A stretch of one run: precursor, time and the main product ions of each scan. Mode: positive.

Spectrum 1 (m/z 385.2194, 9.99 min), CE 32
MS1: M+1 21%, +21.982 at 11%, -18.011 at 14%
385.2205[999]

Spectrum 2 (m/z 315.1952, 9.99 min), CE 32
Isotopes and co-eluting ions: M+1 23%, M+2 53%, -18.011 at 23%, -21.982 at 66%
79.0538[61] 81.0698[73] 93.0695[59] 129.0693[73] 131.0848[82] 143.0854[119] 145.1008[95] 155.0863[95] 157.1013[101] 169.1019[93] 171.1153[91] 185.0963[64] 195.1160[97] 197.1315[72] 199.1119[119] 213.1268[79] 217.1220[63] 221.1313[60] 239.1396[98] 255.1742[67] 257.1533[288] 261.1619[60] 269.1895[67] 279.1747[121] 283.1520[63] 297.1848[569] 301.0553[100] 315.1935[999]

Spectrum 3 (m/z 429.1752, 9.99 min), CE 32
170.9947[132] 172.9897[51] 174.9895[61] 176.9861[90] 185.0133[95] 189.0051[198] 191.0007[148] 239.0574[77] 241.0549[55] 267.0806[57] 331.1588[89] 337.1228[57] 339.1514[304] 341.1438[54] 349.1663[96] 353.1272[128] 357.1772[72] 361.1319[114] 367.1396[410] 375.1757[56] 379.1360[147] 391.1288[76] 393.1801[304] 397.1474[611] 409.1356[327] 411.1514[999] 415.1590[163] 427.1514[87]

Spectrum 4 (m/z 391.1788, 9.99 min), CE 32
149.0236[284] 303.1575[79] 355.1380[54] 373.2041[999] 377.1904[291]

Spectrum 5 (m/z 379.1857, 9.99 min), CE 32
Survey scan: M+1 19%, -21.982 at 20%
121.1004[95] 185.0199[32] 285.0416[58] 299.2194[65] 303.3446[38] 317.1682[38] 317.2353[347] 321.1462[49] 323.1516[46] 325.2406[65] 343.2471[163] 347.1408[83] 360.4147[46] 361.1719[203] 361.2599[999] 377.1888[224]

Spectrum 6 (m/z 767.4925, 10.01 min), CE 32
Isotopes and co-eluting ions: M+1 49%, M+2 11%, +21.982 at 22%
315.1791[14] 333.1929[19] 359.2099[13] 377.2280[81] 395.2403[999]

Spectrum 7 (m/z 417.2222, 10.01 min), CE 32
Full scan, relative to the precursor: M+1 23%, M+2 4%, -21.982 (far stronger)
355.1875[21] 399.2166[17] 417.2223[999]

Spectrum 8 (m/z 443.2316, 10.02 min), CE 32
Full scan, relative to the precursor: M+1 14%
211.0638[12] 227.0581[10] 229.0728[22] 287.1323[17] 313.1481[38] 331.1577[207] 331.2469[10] 339.1597[42] 349.1689[284] 357.1735[162] 367.1716[19] 375.1847[152] 393.1947[675] 411.2054[999] 429.2156[174] 443.2279[25]

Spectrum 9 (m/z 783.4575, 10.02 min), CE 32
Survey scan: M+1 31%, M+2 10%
287.1302[14] 313.1469[32] 331.1578[183] 339.1638[29] 349.1685[450] 357.1740[157] 367.1791[22] 375.1840[196] 393.1947[778] 411.2053[999] 429.2160[166] 443.2306[18] 721.4240[13] 765.4494[37] 783.4583[145]

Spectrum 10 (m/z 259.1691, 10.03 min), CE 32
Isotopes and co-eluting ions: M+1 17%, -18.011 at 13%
67.0547[69] 81.0700[92] 91.0543[109] 93.0699[77] 95.0856[91] 105.0699[131] 107.0856[64] 117.0699[200] 119.0859[115] 129.0701[129] 131.0856[999] 133.1011[97] 143.0856[329] 145.1014[524] 147.0807[90] 147.1174[85] 157.1018[162] 159.1171[144] 161.0968[79] 171.1161[73] 181.1022[66] 185.1339[62] 199.1487[69] 213.1649[66] 223.1481[187] 241.1488[90] 241.1973[73] 245.0463[110]

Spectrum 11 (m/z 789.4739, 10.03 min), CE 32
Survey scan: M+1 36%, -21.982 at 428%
399.2125[13] 417.2224[999]

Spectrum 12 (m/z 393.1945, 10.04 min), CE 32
331.1589[448] 349.1693[504] 357.1761[385] 375.2095[999]

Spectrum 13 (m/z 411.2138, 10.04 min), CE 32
56.0088[12] 170.9943[19] 185.0127[15] 209.0483[16] 211.0650[29] 229.0723[15] 245.0839[13] 287.1317[35] 305.1458[15] 313.1458[64] 331.1575[292] 339.1614[47] 349.1687[414] 357.1726[238] 367.1438[60] 375.1835[244] 393.1944[999] 393.3145[25]

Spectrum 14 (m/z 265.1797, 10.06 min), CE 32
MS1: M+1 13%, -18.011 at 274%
67.0543[131] 79.0539[80] 93.0701[115] 95.0856[99] 105.0698[105] 107.0858[110] 109.1013[177] 117.0700[124] 119.0857[94] 121.0653[114] 131.0856[228] 133.1014[77] 135.0803[132] 145.1013[149] 149.0966[127] 173.0966[67] 177.0925[75] 181.0854[82] 185.1331[94] 187.1480[442] 191.1071[76] 195.1003[76] 201.1643[106] 211.1483[88] 219.1744[212] 229.1581[187] 247.1692[999] 265.1828[615]

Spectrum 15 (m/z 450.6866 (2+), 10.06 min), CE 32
72.0809[83] 84.0443[97] 86.0964[25] 91.0541[36] 102.0550[32] 107.0492[34] 119.0491[66] 136.0758[711] 137.0793[49] 165.0549[36] 182.0815[34] 273.1350[30] 283.0238[26] 328.6539[29] 329.1479[30] 337.6554[68] 342.6524[57] 346.1511[87] 366.0621[59] 369.1564[134] 369.6566[35] 412.0688[27] 441.6805[32] 450.6863[999] 511.2399[26] 638.2415[41] 737.2997[83] 738.3025[29]

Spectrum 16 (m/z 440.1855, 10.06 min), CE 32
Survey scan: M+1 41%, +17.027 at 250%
72.9368[681] 78.8772[605] 302.7764[770] 336.1428[999]

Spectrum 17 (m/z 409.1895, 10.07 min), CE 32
79.8978[21] 112.9332[20] 300.2820[22] 317.1405[34] 347.1465[114] 355.1508[26] 365.1459[25] 373.1594[129] 391.1750[343] 409.1906[999]

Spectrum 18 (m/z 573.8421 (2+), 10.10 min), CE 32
80.7819[76] 86.0969[331] 110.0712[175] 129.1022[82] 178.3899[80] 201.1239[764] 229.1192[135] 446.2953[421] 516.3165[94] 573.8401[999] 804.5330[120] 918.5518[119] 919.5538[75]

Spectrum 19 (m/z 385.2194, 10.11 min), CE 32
55.9348[9] 56.9654[7] 204.9955[20] 220.9899[20] 295.0677[12] 295.1311[11] 297.1001[9] 303.1276[28] 313.1366[11] 321.1371[16] 339.1473[42] 341.1317[20] 357.1587[17] 367.1210[18] 385.2226[999]

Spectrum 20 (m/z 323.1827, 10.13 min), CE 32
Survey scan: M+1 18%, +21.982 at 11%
59.8874[40] 72.9376[74] 113.9584[50] 190.8733[194] 206.8662[96] 208.8836[239] 218.8695[211] 220.8860[62] 277.0964[51] 305.1741[345] 308.9367[142] 323.1871[999]

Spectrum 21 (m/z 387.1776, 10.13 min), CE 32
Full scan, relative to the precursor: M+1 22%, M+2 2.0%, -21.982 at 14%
369.1677[82] 387.1778[999]

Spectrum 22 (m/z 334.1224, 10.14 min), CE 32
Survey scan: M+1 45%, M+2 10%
55.9346[426] 71.9295[104] 72.9371[271] 89.9412[51] 90.9476[194] 102.9483[99] 116.9632[55] 139.8667[57] 144.9585[67] 165.9715[146] 187.0075[54] 262.0652[163] 276.0807[65] 298.1884[153] 302.8192[62] 316.1087[159] 316.2005[201] 334.1231[999]

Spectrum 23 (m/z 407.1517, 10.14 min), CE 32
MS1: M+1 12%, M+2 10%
72.9372[57] 194.8118[38] 225.0226[49] 251.0486[40] 265.0621[47] 267.0890[43] 287.0724[79] 305.1663[62] 313.0881[154] 319.1189[113] 331.0962[103] 337.1316[141] 343.0927[38] 345.1275[295] 349.1039[69] 353.1248[81] 363.1234[335] 371.1342[376] 375.2116[156] 389.1470[554] 407.1483[999]

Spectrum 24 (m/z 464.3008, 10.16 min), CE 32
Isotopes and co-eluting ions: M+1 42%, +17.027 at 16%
79.9516[13] 81.0698[97] 86.0974[12] 99.0813[54] 106.0650[16] 119.0740[49] 132.0821[27] 146.0982[20] 165.0790[81] 176.1453[25] 221.1443[22] 222.1501[28] 233.1447[42] 297.1256[49] 302.2163[52] 302.7857[23] 348.2166[358] 348.3069[25] 446.2292[41] 464.3045[999]

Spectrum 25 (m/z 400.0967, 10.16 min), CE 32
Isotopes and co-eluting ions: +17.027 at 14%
55.9349[733] 62.8877[408] 67.0540[391] 67.0623[410] 84.0799[396] 112.1123[494] 400.0968[999]

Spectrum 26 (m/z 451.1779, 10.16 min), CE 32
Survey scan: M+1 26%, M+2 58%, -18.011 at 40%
86.0956[372] 201.1226[385] 389.1447[705] 415.1979[999]

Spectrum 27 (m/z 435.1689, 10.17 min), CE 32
80.9483[139] 306.1761[139] 355.1592[292] 373.1695[939] 381.1727[286] 385.1310[891] 399.1873[240] 403.1422[999] 417.1952[621]

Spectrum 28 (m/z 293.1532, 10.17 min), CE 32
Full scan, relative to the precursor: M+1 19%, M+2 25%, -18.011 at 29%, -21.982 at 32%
84.9599[393] 202.8731[469] 209.0953[395] 216.7999[272] 218.8688[408] 220.8838[999] 233.1196[484] 248.8998[957] 261.9120[350] 264.8276[350] 266.9133[461] 275.1428[576] 279.9181[582]

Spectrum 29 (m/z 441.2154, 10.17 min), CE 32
191.8124[23] 271.0993[43] 297.1154[38] 315.1274[65] 329.1420[104] 333.1410[42] 337.1509[25] 347.1528[207] 355.1555[55] 373.1708[107] 391.1783[531] 409.1900[999] 427.2041[166]

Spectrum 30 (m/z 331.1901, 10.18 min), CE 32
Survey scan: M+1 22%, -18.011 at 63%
67.0544[113] 91.0547[133] 105.0709[116] 117.0702[102] 129.0702[153] 133.0653[106] 143.0864[127] 145.0654[107] 155.0853[196] 157.1019[182] 159.0811[166] 167.0865[98] 169.1010[176] 171.0811[113] 173.0967[130] 181.1010[121] 183.1144[109] 185.0973[149] 187.1125[112] 197.0977[97] 199.1124[243] 211.1119[206] 217.1253[125] 229.1226[117] 237.1283[94] 277.1592[176] 295.1702[357] 313.1797[999]

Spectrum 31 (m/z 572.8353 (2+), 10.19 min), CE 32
84.0810[49] 86.0965[507] 87.0558[61] 88.0395[54] 110.0712[89] 129.1028[50] 141.1020[53] 156.1030[46] 158.0927[40] 183.1138[74] 185.1649[49] 201.1231[667] 201.1635[50] 202.1262[46] 229.1181[192] 231.1709[64] 314.2086[58] 342.1996[183] 413.2756[84] 441.2753[86] 444.2880[303] 458.7787[61] 515.3220[73] 572.8341[999] 618.3839[54] 802.4961[51] 899.5048[45] 916.5430[91]

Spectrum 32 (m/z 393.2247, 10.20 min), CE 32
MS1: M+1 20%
375.2142[31] 393.2253[999]

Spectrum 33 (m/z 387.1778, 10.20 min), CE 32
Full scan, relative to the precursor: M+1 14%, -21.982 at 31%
56.9651[16] 115.0071[17] 237.0837[17] 265.0737[9] 277.0798[12] 283.0698[13] 299.0952[17] 317.1072[36] 329.1094[14] 347.1197[17] 351.1253[11] 369.1380[289] 387.1723[999]

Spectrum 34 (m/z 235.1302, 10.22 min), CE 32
58.9609[43] 69.9233[42] 80.0321[44] 84.9601[131] 90.0339[48] 107.0507[43] 147.0804[54] 163.0313[50] 171.1189[71] 174.9923[60] 188.9690[64] 189.0441[109] 189.1275[109] 192.9994[56] 202.9817[64] 207.0569[112] 217.1250[95] 220.9935[78] 235.1316[999]

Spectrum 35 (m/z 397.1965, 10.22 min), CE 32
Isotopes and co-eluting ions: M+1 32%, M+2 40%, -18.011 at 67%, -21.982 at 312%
141.8195[128] 141.8481[165] 377.1869[194] 397.1928[999]

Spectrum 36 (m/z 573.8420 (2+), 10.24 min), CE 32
84.0804[46] 86.0967[186] 87.0558[39] 88.0396[49] 110.0717[68] 141.1029[40] 147.1143[26] 156.1034[49] 183.1133[40] 184.0953[26] 186.0881[26] 201.1236[566] 229.1174[74] 446.3026[276] 447.3057[46] 492.3112[41] 516.3283[26] 565.3320[40] 573.8431[999] 587.3771[27] 602.3851[25] 620.4100[78] 733.4867[31] 804.5447[49] 805.5085[27] 901.5436[44] 918.5684[95] 919.5649[45]

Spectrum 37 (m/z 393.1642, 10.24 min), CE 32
375.2154[999]

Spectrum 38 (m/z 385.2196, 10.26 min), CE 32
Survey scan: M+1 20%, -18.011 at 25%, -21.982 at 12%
104.9199[15] 204.9969[20] 283.1302[30] 353.1782[107] 385.2193[999]

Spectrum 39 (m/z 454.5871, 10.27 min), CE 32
72.0807[341] 72.9370[512] 86.0965[468] 110.0716[616] 130.0659[347] 159.0914[452] 190.8724[779] 208.8831[999] 297.8162[535] 308.9395[525] 323.2391[419] 355.8284[375] 374.9479[391] 410.2782[681] 411.8807[915]

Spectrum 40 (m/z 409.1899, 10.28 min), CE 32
53.9837[32] 315.1285[39] 337.1120[79] 347.1508[135] 355.1544[47] 373.1706[177] 377.1283[47] 391.1735[321] 395.1747[127] 409.1952[999]

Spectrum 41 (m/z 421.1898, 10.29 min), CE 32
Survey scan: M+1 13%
56.9650[20] 239.0940[22] 247.0661[19] 261.0835[28] 263.0962[25] 265.0714[18] 279.0926[20] 353.1365[18] 371.1533[591] 375.1794[25] 389.1633[999] 403.1832[26] 407.1759[92]

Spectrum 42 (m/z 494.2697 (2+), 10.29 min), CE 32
84.9106[17] 98.7383[14] 181.2595[20] 309.1512[18] 494.2708[999] 965.5562[87] 966.5755[28]

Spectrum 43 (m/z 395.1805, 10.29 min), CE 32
303.1863[694] 375.1756[999] 377.1497[987] 388.9696[210] 393.1894[958]

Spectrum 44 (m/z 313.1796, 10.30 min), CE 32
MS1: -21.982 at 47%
91.0545[315] 117.0707[49] 129.0714[50] 145.1039[75] 149.0240[151] 159.0837[94] 159.1185[76] 169.1047[62] 171.0840[94] 185.0975[66] 187.1138[72] 199.1142[71] 211.1153[62] 219.1195[65] 229.1265[54] 237.1320[103] 253.1621[58] 255.1372[66] 271.0967[100] 271.1703[65] 277.1615[63] 281.0496[220] 283.0315[161] 295.1740[172] 297.0469[59] 299.0615[999] 300.0656[69] 313.1805[871]

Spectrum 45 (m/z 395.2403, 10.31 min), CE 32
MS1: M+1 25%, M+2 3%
303.1945[878] 375.1836[384] 377.1632[650] 377.2551[999] 393.1837[417]

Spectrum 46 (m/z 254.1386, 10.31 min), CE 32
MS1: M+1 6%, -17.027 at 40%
84.9599[104] 105.9630[95] 117.0686[83] 118.0779[95] 191.1060[155] 219.1029[124] 222.1466[999] 240.9386[326] 246.7835[77]

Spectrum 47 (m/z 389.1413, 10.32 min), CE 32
56.9649[51] 81.0695[29] 99.0802[57] 165.0229[31] 179.0383[38] 185.0508[25] 197.0476[36] 199.9488[21] 215.0531[25] 225.0380[29] 227.0516[39] 239.0522[21] 245.1187[24] 247.0639[176] 261.0745[35] 265.0753[255] 273.0776[104] 279.0859[56] 291.0892[213] 303.0791[27] 305.1002[43] 341.1244[23] 345.1189[29] 351.1041[50] 353.1261[111] 357.1866[23] 369.1233[27] 371.1497[999]

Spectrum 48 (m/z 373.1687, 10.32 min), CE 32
93.2925[562] 355.1863[999]

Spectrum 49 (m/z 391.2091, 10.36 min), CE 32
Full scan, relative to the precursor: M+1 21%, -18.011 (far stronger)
56.9649[7] 71.0855[10] 149.0233[97] 167.0355[15] 191.0012[9] 225.0239[7] 239.0366[5] 291.0693[8] 295.0618[8] 303.0735[6] 305.0829[11] 307.0600[7] 309.0797[11] 319.1041[21] 331.1086[13] 337.1132[22] 349.1245[8] 355.1519[19] 371.1557[13] 373.1577[175] 377.1721[14] 389.1648[10] 391.2146[999]

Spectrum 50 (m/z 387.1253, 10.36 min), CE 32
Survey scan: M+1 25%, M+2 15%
55.9345[30] 72.9370[42] 145.0649[44] 159.0808[35] 168.9945[26] 180.9948[26] 194.9734[33] 202.9785[50] 204.9949[112] 208.9899[26] 219.0123[25] 220.9886[72] 229.0318[28] 235.0039[36] 267.0461[70] 269.0624[75] 271.0801[83] 277.0547[36] 279.0683[35] 291.0698[40] 315.1046[90] 317.0851[29] 335.0948[26] 345.0768[47] 355.1746[45] 369.1146[114] 373.1867[128] 387.1243[999]

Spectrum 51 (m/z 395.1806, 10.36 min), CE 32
77.9691[71] 172.0471[122] 257.9262[64] 279.0966[143] 377.2280[999]

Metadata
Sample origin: Homo sapiens
MS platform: Thermo Q Exactive HF-X Orbitrap
Material: seminal plasma
Clinical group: low semen quality
Birth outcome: Live birth
Run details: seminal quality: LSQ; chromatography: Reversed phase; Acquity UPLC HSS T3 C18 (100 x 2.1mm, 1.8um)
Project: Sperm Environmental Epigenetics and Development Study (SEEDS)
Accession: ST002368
